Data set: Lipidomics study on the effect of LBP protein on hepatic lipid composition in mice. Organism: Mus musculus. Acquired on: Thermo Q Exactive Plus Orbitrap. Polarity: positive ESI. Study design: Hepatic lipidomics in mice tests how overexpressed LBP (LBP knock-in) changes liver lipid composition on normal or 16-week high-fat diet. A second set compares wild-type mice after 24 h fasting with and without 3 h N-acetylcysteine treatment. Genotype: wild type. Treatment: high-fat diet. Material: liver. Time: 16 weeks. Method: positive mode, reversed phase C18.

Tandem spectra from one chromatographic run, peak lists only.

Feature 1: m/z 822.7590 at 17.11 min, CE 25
577.5214   15
551.5052   44
549.4896   100
523.4739   14
239.2379   6
237.2220   4
137.1333   2
135.1176   2
123.1175   3
121.1019   2
111.1176   2
109.1020   5
97.1020   3
95.0864   8
85.1021   4
83.0864   5
81.0708   6

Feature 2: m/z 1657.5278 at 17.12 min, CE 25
579.5369   5
578.5247   13
577.5209   68
552.5087   18
551.5052   100
549.4908   3
523.4734   2
239.2378   7
123.1176   2
109.1020   3
97.1020   2
95.0864   5
85.1021   2
83.0865   3
81.0708   3

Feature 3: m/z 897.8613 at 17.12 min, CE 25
829.7290   100
573.4872   13
551.5052   11
90.9773   2
90.0560   2
89.1162   23
88.1130   89

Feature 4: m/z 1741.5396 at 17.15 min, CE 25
934.7943   10
933.7917   53
908.7789   13
907.7758   62
882.7632   19
881.7598   100
856.7477   5
855.7445   25
829.7283   8
651.5289   4
625.5200   8
623.5092   2
603.5362   5
601.5213   3
599.5041   6
597.4894   3
579.5386   2
577.5198   4
551.5041   4
97.9704   4

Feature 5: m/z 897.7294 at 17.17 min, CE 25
829.7287   100
573.4884   12
551.5056   10
89.1163   6
88.1130   30

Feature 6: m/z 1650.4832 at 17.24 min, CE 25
844.7471   22
843.7437   100
830.7318   21
829.7285   98
587.5034   8
573.4872   16
565.5206   6
551.5057   11
93.7466   3
92.1893   3

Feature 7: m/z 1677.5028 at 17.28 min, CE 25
870.7596   6
869.7593   35
856.7477   15
855.7441   100
844.7487   9
843.7444   60
830.7241   3
829.7290   20
599.5043   9
587.5044   6
577.5220   6
573.4880   8
565.5233   3
551.5048   5
95.0797   3

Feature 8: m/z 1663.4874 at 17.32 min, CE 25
856.7477   16
855.7444   100
830.7330   9
829.7292   56
599.5040   8
581.5433   4
580.5403   7
579.5375   5
577.5215   5
573.4870   10
553.5126   8
552.5091   15
551.5058   16
239.2373   2
95.0869   2
95.0798   3

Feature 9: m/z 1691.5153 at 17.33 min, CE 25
884.7792   26
883.7758   100
858.7651   6
857.7599   25
856.7488   11
855.7446   42
830.7325   13
829.7292   58
627.5355   5
601.5200   5
599.5042   7
582.5468   10
581.5436   45
580.5404   77
579.5372   56
573.4876   9
554.5149   5
553.5123   22
552.5090   40
551.5057   35
239.2378   6
95.0861   7

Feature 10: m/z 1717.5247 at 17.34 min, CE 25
883.7758   10
881.7599   7
855.7449   9
608.5642   6
607.5600   27
606.5563   44
605.5532   28
582.5461   11
581.5433   49
580.5399   100
579.5347   85
578.5248   38
577.5214   29
553.5120   16
552.5089   30
551.5058   23
239.2379   6
109.1020   7
97.1021   5
95.0864   10
83.0865   5
81.0708   6

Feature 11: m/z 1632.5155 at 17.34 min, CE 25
580.5423   2
579.5361   8
552.5121   16
551.5057   100
551.4077   3
523.4751   7
239.2370   3
113.0502   2
97.1021   2
95.0866   3

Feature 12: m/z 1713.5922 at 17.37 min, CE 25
606.5570   3
605.5529   46
580.5406   8
579.5367   100
578.5251   4
577.5215   42
552.5074   2
551.5056   32
267.2692   2
265.2535   3
239.2380   5
123.1176   2
109.1020   4
97.1021   3
95.0864   5
85.1021   2
83.0865   3
81.0708   4

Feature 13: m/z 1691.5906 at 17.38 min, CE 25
855.7432   2
582.5460   13
581.5428   58
580.5399   100
579.5369   65
554.5148   6
553.5119   28
552.5087   52
551.5055   38
267.2692   2
240.2412   3
239.2378   6
123.1176   3
109.1020   5
97.1020   4
95.0864   7
85.1021   4
83.0864   4
81.0708   5

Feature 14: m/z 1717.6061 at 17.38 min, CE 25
608.5645   7
607.5599   25
606.5562   43
605.5532   26
582.5468   12
581.5430   53
580.5397   100
579.5347   85
578.5247   38
577.5214   26
554.5149   3
553.5122   15
552.5089   31
551.5054   22
239.2379   7
123.1175   5
109.1020   7
97.1020   6
95.0864   11
85.1021   5
83.0865   6
81.0708   7

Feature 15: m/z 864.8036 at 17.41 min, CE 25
605.5545   6
593.5519   2
591.5374   100
579.5370   16
577.5212   67
565.5209   77
563.5054   21
551.5049   6
265.2539   6
253.2536   4
239.2378   6
137.1331   3
135.1173   3
123.1176   5
121.1019   3
111.1175   3
109.1019   10
97.1020   8
95.0865   14
85.1021   6
83.0865   9
81.0708   10

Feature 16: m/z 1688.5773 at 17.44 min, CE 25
580.5405   14
579.5368   100
552.5084   7
551.5056   53
239.2379   5
123.1175   2
109.1021   3
97.1021   2
95.0864   4
85.1021   2
83.0865   2
81.0708   2

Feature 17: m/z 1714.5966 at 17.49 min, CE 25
606.5567   5
605.5532   46
580.5407   9
579.5370   100
578.5255   4
577.5215   41
552.5084   3
551.5056   30
267.2693   2
265.2540   2
239.2382   5
123.1177   2
109.1020   4
97.1021   3
95.0864   6
85.1011   3
83.0854   3
81.0698   3

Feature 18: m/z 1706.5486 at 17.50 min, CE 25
872.7787   21
871.7755   100
858.7636   20
857.7598   98
615.5353   5
601.5195   11
593.5534   3
587.5027   4
579.5376   8
573.4876   5
565.5207   3
551.5055   3
96.8611   4
95.3039   4

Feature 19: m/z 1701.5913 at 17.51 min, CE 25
607.5687   2
594.5569   4
593.5528   37
580.5411   12
579.5368   100
566.5255   5
565.5211   37
552.5098   5
551.5056   38
267.2693   2
239.2378   5
123.1176   3
109.1021   4
97.1021   3
95.0864   5
85.1021   3
83.0865   3
81.0708   3

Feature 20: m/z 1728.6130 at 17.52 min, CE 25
619.5657   5
607.5677   4
606.5588   10
605.5536   64
605.4446   4
594.5541   7
593.5521   50
591.5386   12
580.5408   16
579.5375   100
578.5225   8
577.5221   41
566.5228   5
565.5217   35
551.5089   18
239.2388   5
109.1023   6
97.1026   4
95.0867   6
85.1018   4
83.0867   4
81.0708   5

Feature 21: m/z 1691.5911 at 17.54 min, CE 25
884.7769   10
883.7746   30
858.7641   11
857.7599   36
856.7490   19
855.7444   53
830.7335   5
829.7283   17
601.5168   5
599.5035   6
582.5463   12
581.5434   54
580.5403   100
579.5369   68
573.4896   7
554.5128   5
553.5126   28
552.5087   51
551.5055   39
239.2377   6
109.1018   5
95.0860   7

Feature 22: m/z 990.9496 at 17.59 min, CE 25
127.0733   3
102.1286   100
85.1021   2

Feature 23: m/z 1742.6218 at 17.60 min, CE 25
608.5743   5
607.5686   40
606.5565   7
605.5532   57
580.5403   11
579.5369   100
578.5269   4
577.5214   35
551.5064   7
267.2693   4
265.2539   2
239.2380   3
123.1177   2
109.1021   4
97.1009   4
95.0852   5
85.1010   3
83.0855   3
81.0698   3

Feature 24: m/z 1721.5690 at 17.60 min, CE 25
886.7949   25
885.7913   100
858.7637   22
857.7601   91
856.7452   2
629.5516   4
607.5679   3
602.5215   2
601.5195   16
582.5469   3
581.5429   4
580.5414   5
579.5374   12
573.4867   4
551.5033   3
301.5383   2
98.4184   3
95.3039   3

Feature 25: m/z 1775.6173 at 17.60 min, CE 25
912.8109   22
911.8069   100
886.7942   12
885.7913   59
629.5518   7
627.5356   9
609.5743   2
608.5703   4
607.5660   8
606.5563   3
605.5537   5
601.5186   5
580.5408   2
579.5375   4
101.3088   4
98.4182   2

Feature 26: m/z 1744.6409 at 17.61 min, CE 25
608.5723   4
607.5682   58
580.5403   7
579.5368   100
267.2693   4
239.2378   3
109.1021   3
97.1021   3
95.0864   4
85.1021   3
83.0865   3
81.0708   3

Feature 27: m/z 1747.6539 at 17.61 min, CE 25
883.7731   2
610.5779   8
609.5746   35
608.5714   59
607.5681   38
582.5462   12
581.5427   56
580.5400   100
579.5370   71
268.2725   3
267.2692   5
239.2378   3
123.1175   4
111.1176   3
109.1020   6
97.1020   5
95.0864   8
85.1021   5
83.0864   4
81.0708   5

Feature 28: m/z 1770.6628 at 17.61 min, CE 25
633.5845   5
608.5718   11
607.5681   94
606.5565   12
605.5529   100
580.5403   9
579.5369   78
577.5220   2
267.2692   6
265.2536   4
123.1177   3
111.1177   3
109.1020   5
97.1021   5
95.0865   7
85.1022   3
83.0865   4
81.0708   4

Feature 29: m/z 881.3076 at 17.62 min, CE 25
607.5685   57
579.5368   100
267.2693   4
239.2379   3
123.1176   3
111.1176   2
109.1020   4
97.1021   4
95.0865   7
85.1021   4
83.0866   3
81.0709   4

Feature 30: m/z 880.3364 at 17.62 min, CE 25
731.9619   66
606.5580   100
579.5347   67
578.5222   86
79.9392   50
